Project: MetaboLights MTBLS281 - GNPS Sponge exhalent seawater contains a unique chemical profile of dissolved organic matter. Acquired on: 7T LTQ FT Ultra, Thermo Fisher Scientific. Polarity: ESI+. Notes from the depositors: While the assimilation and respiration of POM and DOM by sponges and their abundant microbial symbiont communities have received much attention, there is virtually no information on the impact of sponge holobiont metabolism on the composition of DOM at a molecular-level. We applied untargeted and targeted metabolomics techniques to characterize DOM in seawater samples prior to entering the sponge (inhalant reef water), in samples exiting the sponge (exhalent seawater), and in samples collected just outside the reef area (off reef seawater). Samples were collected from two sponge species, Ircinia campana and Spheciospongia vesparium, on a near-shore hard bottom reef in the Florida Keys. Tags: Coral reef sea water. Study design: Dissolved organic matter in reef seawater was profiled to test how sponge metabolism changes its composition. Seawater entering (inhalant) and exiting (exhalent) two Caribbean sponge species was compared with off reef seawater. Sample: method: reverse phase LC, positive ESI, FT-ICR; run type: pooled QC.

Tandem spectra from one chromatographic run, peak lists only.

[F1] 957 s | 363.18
(211.1210, 3);(215.0954, 3);(217.2325, 3);(235.2304, 4);(259.2234, 2);(285.2017, 4);(289.1382, 4);(290.9909, 2);(299.1612, 7);(301.1579, 5);
(303.1791, 7);(305.1386, 3);(317.1188, 20);(318.2344, 3);(319.1785, 5);(326.1893, 2);(327.0298, 18);(330.8964, 4);(335.1591, 5);(344.2187, 11);
(345.0348, 100);(346.2013, 5)

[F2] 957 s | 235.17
(94.8929, 4);(123.0165, 4);(125.0753, 5);(133.0192, 4);(147.0625, 10);(149.0043, 12);(151.0207, 5);(158.9991, 4);(161.1798, 7);(163.1315, 4);
(173.0938, 7);(175.0432, 22);(177.0550, 7);(179.0001, 30);(189.1367, 25);(191.1086, 10);(193.1063, 15);(199.1393, 9);(207.0851, 17);(217.0394, 100);
(218.0681, 6);(219.9668, 4)

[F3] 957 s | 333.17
(175.1558, 2);(187.0226, 3);(193.0035, 2);(217.1271, 3);(235.1556, 2);(255.1163, 3);(257.1744, 2);(259.1501, 3);(269.1299, 6);(270.9514, 6);
(273.1572, 9);(279.1722, 2);(287.1212, 14);(289.1325, 6);(291.2599, 4);(297.1780, 18);(301.1510, 3);(305.1346, 5);(315.0842, 100);(315.9632, 4)

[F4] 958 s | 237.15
(137.0894, 2);(149.0397, 2);(159.0500, 2);(163.1689, 4);(165.0574, 3);(177.2030, 6);(179.0667, 3);(181.0820, 4);(191.0692, 17);(193.0137, 2);
(195.0101, 5);(201.0232, 5);(209.0969, 8);(219.0502, 100);(220.1261, 3)

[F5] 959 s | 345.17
(173.1425, 2);(197.1446, 2);(218.2536, 4);(232.9461, 2);(245.1131, 2);(257.2521, 3);(267.2039, 3);(281.1441, 5);(283.2444, 3);(285.0451, 6);
(287.2459, 2);(299.1898, 17);(300.1534, 6);(301.2015, 6);(303.2073, 3);(309.0399, 12);(313.0123, 4);(317.1833, 4);(326.2336, 5);(327.0661, 100);
(327.8380, 5);(328.3791, 3)

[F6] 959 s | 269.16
(123.0910, 4);(147.1042, 3);(169.2094, 2);(173.0194, 2);(175.0915, 2);(179.2106, 3);(189.0546, 3);(191.1109, 2);(195.1430, 3);(199.1287, 3);
(201.2175, 10);(205.0721, 2);(207.0660, 2);(209.0043, 3);(213.0951, 4);(219.2282, 3);(223.0828, 8);(225.0521, 3);(226.9412, 4);(233.1406, 11);
(241.0489, 6);(251.1214, 100)

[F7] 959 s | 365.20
(218.9864, 2);(282.9963, 3);(289.2189, 2);(291.1141, 2);(305.1791, 5);(319.0683, 18);(320.2756, 3);(321.2525, 5);(323.2865, 4);(328.1000, 2);
(329.1196, 18);(330.1929, 2);(333.1530, 3);(337.1644, 6);(346.2021, 6);(347.0431, 100);(348.0185, 10)

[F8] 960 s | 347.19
(174.0732, 3);(176.9368, 2);(219.2620, 4);(220.1485, 3);(247.0492, 2);(265.1672, 3);(269.1313, 3);(283.1187, 7);(287.0177, 6);(288.9415, 2);
(293.0508, 2);(301.0764, 16);(301.7916, 2);(303.2704, 3);(311.1531, 15);(315.1042, 3);(317.1756, 3);(319.1190, 5);(328.0386, 2);(329.0536, 100);
(330.1580, 4);(347.1913, 4)

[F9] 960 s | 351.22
(205.0758, 2);(251.2044, 4);(259.1181, 2);(271.2169, 2);(287.2203, 4);(289.0632, 2);(291.0991, 13);(295.0950, 2);(297.1689, 3);(305.1143, 13);
(306.1275, 4);(307.1841, 4);(315.0713, 15);(318.9322, 2);(323.2329, 3);(332.9886, 100);(334.0271, 9)

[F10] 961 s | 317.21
(163.1478, 2);(211.0969, 2);(215.0865, 3);(217.1340, 2);(225.0724, 4);(227.0273, 4);(229.0483, 2);(233.0684, 4);(241.2051, 3);(243.1635, 5);
(245.1174, 2);(253.1399, 5);(255.2054, 5);(257.1345, 6);(271.1602, 19);(273.2091, 5);(275.1835, 7);(281.1245, 14);(285.2202, 4);(288.0033, 2);
(289.2350, 5);(299.0507, 100)

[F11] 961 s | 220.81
(120.9385, 4);(123.9000, 3);(149.0812, 7);(150.9735, 6);(158.1051, 4);(160.0604, 4);(161.0116, 18);(163.0952, 11);(165.0802, 11);(174.0649, 6);
(175.0146, 24);(176.0327, 5);(177.0687, 12);(178.0927, 13);(179.0636, 14);(185.1312, 8);(192.0637, 10);(193.2325, 29);(202.0351, 37);(203.0833, 100);
(203.9916, 5);(205.1933, 7)

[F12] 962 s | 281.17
(179.1020, 2);(199.1410, 2);(207.0168, 3);(211.1005, 2);(217.1211, 4);(219.2472, 4);(221.1332, 10);(223.2072, 4);(225.1196, 2);(235.0505, 17);
(237.0361, 6);(239.0959, 6);(245.0518, 16);(249.2229, 2);(251.0978, 4);(253.2285, 8);(263.0473, 100);(264.1787, 4);(266.1578, 2);(267.1011, 2)

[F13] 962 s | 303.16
(203.1071, 3);(213.1726, 3);(229.1085, 2);(231.0400, 2);(239.2458, 2);(241.0346, 4);(243.0159, 11);(245.1006, 2);(247.1046, 10);(249.2860, 2);
(257.0563, 10);(259.0751, 4);(261.1032, 5);(267.1866, 11);(275.1447, 7);(284.2418, 3);(285.0805, 100)

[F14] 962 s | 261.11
(144.9786, 3);(156.1698, 4);(159.0602, 5);(161.0181, 4);(173.1261, 6);(176.9505, 4);(186.9054, 8);(189.0171, 5);(191.1422, 5);(201.1510, 25);
(203.0997, 4);(205.0360, 8);(215.0788, 24);(217.0404, 4);(219.0001, 19);(225.1278, 8);(232.1829, 4);(233.1239, 12);(242.1471, 4);(243.1017, 100);
(243.8479, 3);(246.1200, 7)

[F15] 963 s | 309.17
(181.0866, 2);(203.1119, 2);(231.0864, 3);(235.1428, 4);(245.0399, 4);(247.2140, 4);(249.1650, 5);(251.1448, 5);(263.0287, 13);(264.2034, 2);
(265.2129, 7);(267.1389, 4);(273.0974, 16);(277.0930, 6);(278.2187, 2);(281.1116, 5);(290.2482, 4);(291.1157, 100);(292.0294, 7)

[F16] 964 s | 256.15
(119.0659, 4);(130.0099, 10);(154.1479, 15);(181.0928, 16);(184.1450, 6);(196.2381, 8);(196.9547, 6);(198.1168, 5);(199.2095, 6);(199.9097, 9);
(210.0159, 8);(211.0972, 5);(212.1203, 5);(213.1362, 10);(219.1533, 5);(228.0987, 18);(229.0965, 7);(235.0649, 7);(237.1378, 18);(238.0856, 100);
(239.0713, 78);(242.1650, 8)

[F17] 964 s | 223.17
(134.9494, 10);(139.0574, 3);(149.0237, 4);(153.0651, 3);(163.0505, 27);(164.9889, 5);(177.0014, 13);(179.0867, 2);(180.9780, 8);(187.2225, 9);
(195.0855, 6);(205.0713, 100)

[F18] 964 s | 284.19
(109.0578, 4);(135.1217, 3);(164.8750, 3);(171.0602, 3);(206.0697, 6);(208.1171, 4);(210.1311, 8);(224.0490, 11);(229.1811, 4);(238.0970, 11);
(239.0425, 47);(240.2665, 6);(241.0486, 4);(241.9558, 7);(247.9335, 9);(249.9370, 3);(253.1726, 4);(253.9827, 8);(256.2406, 16);(266.1358, 100);
(267.0252, 65);(269.1283, 4)

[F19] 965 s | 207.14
(95.0011, 7);(107.0785, 7);(108.8908, 8);(110.9034, 13);(118.9064, 3);(120.9759, 4);(122.9835, 7);(133.1603, 5);(137.0896, 5);(145.0311, 2);
(147.0076, 14);(149.0116, 11);(151.0141, 47);(161.0439, 19);(163.0764, 5);(164.0524, 3);(165.0763, 47);(165.9706, 2);(171.0427, 6);(179.0985, 14);
(189.0223, 100);(190.1955, 3)

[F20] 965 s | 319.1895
(213.1525, 3);(225.1524, 3);(227.1673, 3);(243.1523, 3);(244.9570, 4);(255.2867, 5);(257.1311, 3);(259.0887, 6);(261.1291, 3);(263.0962, 3);
(265.2509, 2);(269.0808, 12);(273.0820, 15);(275.2169, 3);(277.1550, 4);(283.1501, 21);(287.2057, 2);(291.1850, 2);(301.1023, 100)

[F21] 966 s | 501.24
(246.8754, 2);(352.9692, 3);(355.2179, 3);(373.3069, 6);(374.1131, 3);(388.2307, 4);(397.0652, 3);(409.1527, 2);(419.1463, 3);(421.1411, 2);
(437.2967, 6);(439.1642, 5);(441.1267, 6);(447.2001, 4);(455.1221, 12);(455.9504, 2);(456.6525, 3);(457.1904, 12);(465.0182, 13);(473.1697, 3);
(483.0861, 100);(484.0673, 6)

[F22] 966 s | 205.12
(87.0515, 9);(95.0290, 7);(97.0132, 4);(107.0942, 5);(109.0687, 8);(110.9823, 4);(119.0044, 5);(121.0326, 9);(131.1479, 6);(135.0665, 6);
(137.1197, 6);(144.9062, 39);(147.0535, 14);(149.0654, 11);(159.0939, 33);(160.1695, 6);(161.1259, 9);(162.1251, 4);(163.1396, 82);(176.9903, 37);
(187.0925, 100);(187.9712, 11)

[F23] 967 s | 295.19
(163.0004, 2);(175.2136, 2);(209.0328, 2);(217.0162, 2);(221.0302, 3);(223.1032, 3);(225.0465, 2);(231.0740, 5);(233.1898, 4);(235.1320, 7);
(237.1135, 7);(249.0725, 19);(251.1113, 4);(253.0568, 4);(259.0451, 13);(263.0171, 4);(267.2141, 8);(275.9655, 2);(277.0977, 100);(278.1721, 6)

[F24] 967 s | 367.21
(221.1810, 3);(238.9781, 3);(275.2179, 3);(279.0298, 3);(286.1194, 3);(287.1434, 3);(289.2284, 3);(293.1340, 3);(303.1893, 5);(306.2932, 3);
(307.1383, 5);(313.2628, 4);(321.0582, 18);(322.1521, 4);(323.2310, 7);(331.1769, 23);(332.0725, 4);(335.0192, 4);(339.1331, 7);(349.0701, 100);
(349.6546, 5);(350.1705, 8)

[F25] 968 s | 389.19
(235.1047, 3);(255.1675, 3);(283.2001, 3);(291.1562, 3);(301.0570, 6);(311.1844, 5);(325.1107, 8);(327.1895, 5);(329.1881, 8);(331.0753, 7);
(335.0309, 3);(341.1012, 3);(343.1567, 18);(344.0784, 3);(345.2953, 8);(347.1357, 6);(353.1084, 15);(357.2768, 4);(359.4096, 3);(361.2268, 4);
(371.0451, 100);(372.1893, 3)

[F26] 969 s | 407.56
(279.0909, 4);(291.1100, 3);(299.2979, 2);(325.2723, 3);(327.3344, 3);(329.1573, 3);(333.0654, 4);(335.1851, 2);(343.1548, 2);(344.3119, 2);
(345.1985, 6);(346.2376, 2);(347.2468, 6);(353.2424, 4);(361.1245, 13);(362.1543, 6);(363.1765, 8);(371.1340, 23);(376.1093, 3);(379.2432, 4);
(389.0948, 100);(389.9824, 25)

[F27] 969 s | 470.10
(331.0813, 5);(371.1464, 9);(381.3921, 7);(406.1674, 10);(407.0887, 12);(408.2655, 8);(409.2561, 9);(411.0927, 7);(417.1555, 5);(423.2442, 11);
(424.1795, 16);(425.1256, 19);(426.2469, 14);(427.0454, 5);(433.2680, 15);(434.1263, 16);(435.1454, 14);(441.1313, 8);(442.0291, 5);(451.2072, 100);
(452.1538, 72);(453.0625, 68)

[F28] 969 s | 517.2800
(371.2036, 3);(377.0880, 4);(389.2328, 13);(390.0390, 4);(415.2126, 4);(437.1788, 3);(439.0984, 3);(445.0652, 3);(455.2937, 11);(457.1972, 6);
(463.1734, 4);(469.3744, 4);(471.1573, 12);(473.0795, 7);(481.1458, 26);(482.0754, 7);(489.2086, 5);(498.1074, 3);(498.6529, 6);(499.2020, 100);
(500.1581, 13);(508.1960, 3)

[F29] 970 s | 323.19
(180.9668, 2);(195.1061, 4);(201.1580, 3);(217.2000, 3);(219.1765, 3);(235.0574, 6);(244.9803, 6);(249.1411, 3);(253.1233, 2);(259.1227, 5);
(261.1745, 5);(263.0687, 9);(267.1259, 4);(276.1600, 3);(277.0449, 12);(278.1705, 4);(281.1054, 3);(287.0966, 15);(291.1182, 9);(295.1518, 8);
(305.1059, 100);(306.0041, 4)

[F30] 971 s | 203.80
(109.0206, 6);(118.9620, 7);(120.0119, 6);(125.9454, 27);(134.0087, 6);(135.9614, 9);(137.9693, 7);(143.9836, 10);(144.9908, 10);(146.9772, 15);
(157.0468, 20);(159.1089, 16);(160.0027, 17);(161.0388, 42);(161.9865, 28);(167.9502, 37);(175.1163, 40);(176.0227, 21);(184.9966, 54);(185.9880, 100);
(188.2248, 6);(189.1171, 18)

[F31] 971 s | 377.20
(121.9578, 10);(249.1848, 7);(250.1499, 6);(285.0910, 2);(295.2378, 4);(298.9892, 3);(312.1331, 87);(313.1308, 52);(315.0223, 5);(317.0380, 4);
(319.1890, 4);(323.1929, 3);(331.0116, 13);(332.2123, 5);(335.1221, 2);(339.9796, 2);(341.1777, 15);(342.1840, 2);(349.1538, 3);(358.1640, 17);
(359.0961, 100);(360.0368, 6)

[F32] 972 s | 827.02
(398.4874, 6);(627.1409, 6);(637.0378, 8);(675.0959, 8);(697.4713, 6);(710.1098, 14);(715.3497, 6);(740.3217, 8);(753.2412, 6);(763.0978, 7);
(764.8789, 10);(766.1707, 6);(768.4200, 6);(780.0474, 9);(782.6199, 12);(783.2206, 15);(790.7631, 18);(795.0541, 11);(797.3715, 7);(799.4261, 9);
(808.3033, 51);(809.1301, 100)

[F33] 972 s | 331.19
(217.1464, 2);(229.0542, 3);(243.1252, 3);(257.1477, 3);(259.2198, 2);(267.1155, 6);(269.1439, 3);(271.0977, 8);(275.1017, 3);(283.2915, 3);
(285.0820, 15);(287.1112, 5);(289.1803, 3);(295.1727, 10);(299.2703, 3);(301.3676, 2);(303.2828, 5);(313.1409, 100);(314.1459, 3)

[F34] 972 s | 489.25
(361.2605, 3);(361.9760, 3);(383.0265, 3);(401.2640, 3);(407.2687, 4);(409.1639, 3);(411.1382, 2);(425.1205, 9);(426.1751, 3);(427.1323, 4);
(429.0849, 6);(435.1194, 4);(443.2986, 15);(444.2000, 4);(445.3014, 5);(453.1090, 24);(454.0118, 4);(461.3510, 3);(470.2179, 9);(471.0274, 100);
(472.0678, 15);(489.2546, 3)

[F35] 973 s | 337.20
(191.0110, 3);(209.1931, 3);(215.2038, 3);(235.1915, 5);(243.0537, 3);(249.0785, 3);(257.1653, 3);(259.1421, 4);(261.1447, 3);(263.2334, 3);
(273.1580, 9);(275.0879, 4);(276.9884, 11);(291.0788, 13);(292.9470, 7);(301.1655, 23);(302.1364, 3);(305.1803, 4);(309.1880, 8);(318.2448, 3);
(319.0862, 100);(320.1425, 15)

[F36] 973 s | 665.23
(259.1388, 5);(439.1024, 5);(457.0355, 4);(458.4215, 5);(499.0626, 6);(533.4897, 7);(537.4775, 10);(566.2712, 6);(601.1661, 7);(601.7343, 7);
(611.2836, 6);(619.2368, 21);(621.4590, 29);(622.3463, 6);(629.0329, 39);(630.9130, 6);(633.2668, 20);(634.3782, 6);(635.1919, 8);(646.1372, 8);
(647.0814, 100);(648.2061, 8)

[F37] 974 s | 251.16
(119.0563, 2);(135.0735, 3);(149.0700, 2);(159.0864, 2);(163.1309, 4);(173.0138, 4);(175.0553, 3);(177.0937, 10);(181.0438, 3);(187.1600, 5);
(191.0904, 9);(193.1001, 3);(195.1516, 4);(197.2274, 2);(201.1932, 4);(205.0658, 21);(207.1355, 5);(208.9866, 8);(215.0937, 9);(222.9926, 8);
(233.1132, 100)

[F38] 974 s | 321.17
(215.0939, 4);(229.1712, 3);(236.9985, 2);(239.2206, 2);(243.1010, 2);(251.0118, 2);(257.0860, 7);(259.1721, 3);(260.9580, 5);(263.1252, 4);
(265.0951, 4);(267.0280, 2);(275.1700, 14);(276.1051, 3);(277.0192, 4);(279.2047, 2);(285.1396, 20);(289.1140, 3);(290.2578, 3);(293.0181, 4);
(303.1122, 100);(304.0922, 4)

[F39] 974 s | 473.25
(314.9995, 3);(327.0350, 6);(335.2090, 3);(345.1768, 5);(346.2507, 3);(391.3258, 3);(408.7716, 6);(409.4887, 5);(410.2595, 3);(411.2722, 4);
(413.1575, 5);(419.3968, 3);(426.2914, 4);(427.1840, 13);(428.1032, 6);(429.1535, 10);(437.1903, 25);(443.0501, 5);(445.2242, 4);(454.1429, 13);
(455.1205, 100);(455.9804, 9)

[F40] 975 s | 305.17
(177.0723, 3);(200.9648, 2);(203.1018, 3);(205.1978, 3);(217.0492, 2);(218.9856, 2);(227.1852, 3);(229.0773, 3);(241.0240, 3);(243.0740, 4);
(244.9687, 9);(247.1696, 4);(259.1409, 16);(261.1611, 7);(263.0543, 6);(269.0831, 14);(273.0433, 4);(275.0813, 2);(276.9841, 4);(286.2109, 8);
(287.0808, 100);(287.9195, 6)

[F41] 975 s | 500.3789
(373.1844, 14);(394.9600, 2);(419.2954, 3);(427.3357, 3);(437.2272, 3);(438.1594, 3);(454.2679, 5);(455.0627, 6);(456.1760, 2);(457.3490, 3);
(464.3310, 8);(465.1859, 6);(472.1804, 2);(482.0334, 55);(483.1277, 100)

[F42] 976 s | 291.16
(145.0891, 3);(191.1881, 2);(199.0070, 2);(203.0895, 2);(216.8847, 2);(218.9957, 2);(227.1182, 4);(229.1462, 3);(231.0853, 11);(233.0825, 4);
(245.0970, 19);(247.0825, 7);(249.0479, 5);(255.1055, 19);(259.2119, 3);(262.9132, 4);(273.1094, 100);(274.0439, 2);(291.1614, 6)

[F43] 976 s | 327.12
(159.0720, 2);(221.0835, 10);(223.1098, 3);(235.2567, 5);(237.1422, 6);(245.1828, 3);(246.9628, 13);(249.0374, 3);(255.1133, 3);(263.0417, 10);
(267.1695, 8);(271.3017, 2);(281.1248, 97);(285.2779, 3);(291.0810, 10);(295.0398, 2);(299.1299, 5);(308.0130, 3);(309.0816, 100);(310.2440, 4)

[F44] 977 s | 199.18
(72.0109, 4);(73.9155, 100);(82.9330, 3);(83.9863, 3);(94.8726, 3);(98.0492, 2);(99.9310, 45);(107.0900, 3);(116.9899, 14);(121.1295, 3);
(124.9717, 4);(143.0709, 3);(149.0531, 2);(153.0984, 3);(155.0266, 3);(157.0718, 4);(157.9144, 3);(163.0205, 3);(171.1382, 9);(180.9334, 30);
(182.1245, 2)

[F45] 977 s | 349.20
(179.0690, 3);(221.0164, 3);(243.1192, 3);(261.2708, 3);(271.2323, 3);(273.2041, 3);(275.2058, 2);(285.1727, 6);(287.3025, 3);(289.1535, 4);
(291.1080, 2);(292.9543, 3);(295.2966, 3);(303.1475, 13);(304.0019, 2);(305.0938, 3);(313.1135, 17);(317.0808, 3);(321.1189, 3);(330.2482, 4);
(331.0971, 100);(332.0920, 5)

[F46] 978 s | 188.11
(71.9216, 46);(85.9221, 6);(88.8717, 39);(102.0254, 19);(103.8470, 15);(111.0183, 3);(113.9082, 50);(117.1580, 2);(126.0127, 10);(128.1277, 4);
(131.8887, 18);(141.9942, 7);(145.9066, 100);(146.8114, 3);(151.9158, 2);(160.1068, 13);(169.9735, 25);(171.1150, 3);(173.0437, 7)

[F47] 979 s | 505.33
(295.3016, 3);(341.2297, 3);(371.3309, 3);(377.0923, 14);(378.3883, 3);(389.2905, 9);(423.2205, 3);(425.1505, 5);(426.9781, 6);(440.9257, 6);
(444.7861, 3);(446.0632, 6);(447.2709, 14);(448.3903, 3);(451.2183, 11);(459.1263, 13);(460.1503, 9);(461.1977, 7);(469.1895, 35);(469.9821, 11);
(487.1371, 100);(488.0916, 27)

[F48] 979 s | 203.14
(92.9967, 3);(105.0164, 7);(118.9649, 8);(133.0103, 8);(142.9971, 6);(144.9790, 40);(146.9526, 4);(157.0630, 12);(159.0884, 5);(161.0155, 7);
(175.0998, 9);(185.0008, 100)

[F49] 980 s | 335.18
(189.0925, 2);(207.2528, 4);(235.1529, 3);(253.0823, 3);(257.2300, 2);(261.1719, 3);(271.1628, 6);(273.1115, 5);(275.2516, 3);(281.1728, 4);
(289.1264, 19);(291.1678, 6);(299.1096, 20);(303.0265, 2);(307.0724, 8);(317.0690, 100);(317.8648, 5)

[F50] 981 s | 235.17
(104.9025, 7);(109.0332, 4);(122.9669, 4);(124.9336, 5);(145.0206, 24);(146.9982, 11);(149.1527, 4);(150.9107, 7);(160.9987, 5);(162.9975, 5);
(165.0820, 11);(171.1199, 6);(173.1990, 6);(175.0331, 28);(177.2170, 5);(179.0883, 38);(188.9954, 32);(191.0186, 3);(193.0612, 20);(199.1548, 5);
(207.0702, 54);(217.0588, 100)

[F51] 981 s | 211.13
(98.9356, 6);(124.9671, 3);(133.1173, 3);(142.9227, 2);(147.0742, 2);(148.9723, 3);(155.1186, 5);(165.0643, 9);(169.0612, 8);(175.0100, 25);
(183.1544, 7);(193.0786, 100);(195.9729, 3)

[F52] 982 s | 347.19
(173.9409, 4);(209.1745, 7);(214.1352, 3);(219.1531, 3);(247.0667, 4);(261.1892, 7);(269.0014, 3);(273.0747, 3);(282.0858, 4);(283.2283, 7);
(285.0206, 4);(287.1070, 12);(289.1685, 6);(293.2397, 5);(301.1159, 26);(303.0123, 11);(305.1822, 4);(311.2250, 18);(314.9124, 3);(319.1628, 6);
(328.2825, 19);(329.1085, 100)

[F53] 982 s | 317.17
(172.9814, 4);(189.0333, 3);(190.0648, 3);(215.1255, 11);(217.0206, 3);(225.1883, 4);(229.1649, 4);(243.1746, 4);(246.2675, 3);(253.1241, 8);
(257.1158, 9);(259.0473, 3);(261.1656, 4);(271.0874, 24);(272.2100, 3);(273.2962, 2);(275.2669, 4);(281.1204, 16);(285.1268, 9);(288.2015, 3);
(289.1956, 6);(299.0326, 100)

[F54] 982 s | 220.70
(134.9248, 8);(150.0047, 8);(158.1308, 5);(161.0196, 15);(162.9570, 8);(164.9632, 27);(173.1956, 7);(174.0579, 18);(175.1365, 29);(176.0724, 15);
(176.9492, 17);(177.9526, 14);(179.0100, 31);(190.9303, 7);(192.0779, 26);(193.0473, 58);(200.0259, 11);(202.0907, 54);(203.0213, 100);(204.1558, 13);
(205.2128, 12);(205.8817, 21)

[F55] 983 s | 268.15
(100.1286, 5);(122.0242, 6);(134.8618, 5);(156.9172, 8);(160.1478, 34);(188.2159, 22);(193.9186, 16);(195.2420, 24);(197.8379, 14);(202.1132, 5);
(208.1209, 7);(212.1308, 18);(213.1928, 5);(224.9977, 12);(226.0657, 59);(238.2178, 20);(238.9654, 9);(240.0330, 8);(241.1433, 20);(250.2286, 100);
(252.0716, 28);(253.1606, 14)

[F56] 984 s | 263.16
(136.9953, 4);(147.0186, 17);(149.1633, 6);(159.0703, 11);(161.0442, 11);(163.1063, 4);(173.2222, 6);(175.0565, 6);(179.0871, 5);(185.1915, 13);
(189.0690, 17);(199.0992, 8);(203.1854, 28);(207.0460, 29);(209.0600, 5);(217.2610, 22);(219.1928, 9);(221.0463, 9);(227.2056, 11);(235.2647, 6);
(242.2462, 5);(245.0307, 100)

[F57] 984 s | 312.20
(146.0283, 11);(191.1127, 7);(201.2198, 7);(207.2178, 7);(222.2048, 13);(223.1676, 11);(235.9517, 14);(238.1509, 13);(239.2990, 9);(252.1491, 15);
(253.2614, 11);(254.2793, 23);(255.9821, 19);(258.2549, 14);(266.0977, 36);(267.0110, 20);(270.1179, 32);(284.0280, 7);(294.1353, 100);(295.0472, 12);
(297.2775, 7);(298.3113, 27)

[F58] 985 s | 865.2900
(332.8496, 42);(363.1572, 22);(411.1400, 14);(467.1172, 14);(532.1644, 18);(544.2537, 25);(545.1591, 13);(553.9861, 13);(575.3855, 16);(608.3968, 20);
(667.8975, 13);(714.3951, 17);(735.4199, 13);(736.9732, 14);(737.6233, 30);(747.1001, 13);(780.7798, 27);(785.2183, 16);(803.3339, 18);(828.5352, 32);
(847.0339, 100);(847.6862, 58)

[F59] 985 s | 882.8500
(311.1943, 6);(332.8271, 24);(334.3574, 20);(411.0913, 13);(448.3063, 15);(475.4039, 8);(499.9836, 7);(528.1715, 13);(566.2628, 7);(715.0825, 11);
(776.2288, 7);(786.4994, 9);(802.1967, 19);(819.9409, 15);(843.9510, 7);(846.3047, 20);(847.8255, 10);(849.5641, 10);(854.0190, 9);(864.0601, 100);
(864.7174, 46);(865.4706, 17)

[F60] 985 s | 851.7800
(271.2105, 10);(277.1449, 6);(289.1597, 7);(305.2004, 8);(333.1295, 9);(525.3161, 17);(526.2897, 9);(612.3430, 9);(641.8037, 7);(688.0582, 9);
(723.2903, 7);(733.5718, 9);(735.3627, 6);(748.2432, 16);(789.9656, 12);(798.1893, 10);(815.0894, 26);(816.0350, 16);(819.0208, 18);(820.9600, 11);
(833.0529, 100);(833.8720, 24)

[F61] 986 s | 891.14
(289.1556, 12);(498.2101, 24);(542.1776, 17);(550.2335, 13);(556.5303, 23);(558.4951, 24);(595.5364, 25);(637.2978, 25);(684.0622, 15);(724.1219, 12);
(741.1849, 32);(812.3479, 24);(828.4948, 20);(842.0907, 17);(846.3463, 33);(847.3459, 20);(854.1579, 25);(854.8624, 16);(855.4993, 16);(872.3031, 100);
(872.9467, 81);(873.4944, 34)

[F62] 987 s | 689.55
(333.1294, 6);(355.9738, 5);(357.1669, 17);(371.4030, 5);(413.1140, 5);(552.1106, 5);(581.3004, 8);(585.2933, 7);(592.5989, 9);(617.2659, 10);
(628.4918, 8);(635.3701, 6);(639.6111, 11);(643.4614, 5);(645.3414, 13);(652.9852, 33);(654.0438, 7);(656.9479, 11);(658.1921, 7);(661.2499, 7);
(671.0196, 100);(671.9982, 30)

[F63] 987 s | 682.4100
(453.5153, 5);(485.3060, 6);(525.1931, 8);(555.2849, 7);(558.3373, 10);(565.2192, 6);(602.3914, 8);(603.0366, 8);(609.2391, 8);(610.1804, 10);
(610.6973, 7);(619.2125, 6);(621.4167, 12);(632.8552, 9);(637.0969, 12);(638.2119, 20);(640.9166, 6);(646.1122, 20);(646.9639, 35);(655.5756, 7);
(664.1249, 100);(665.0578, 34)
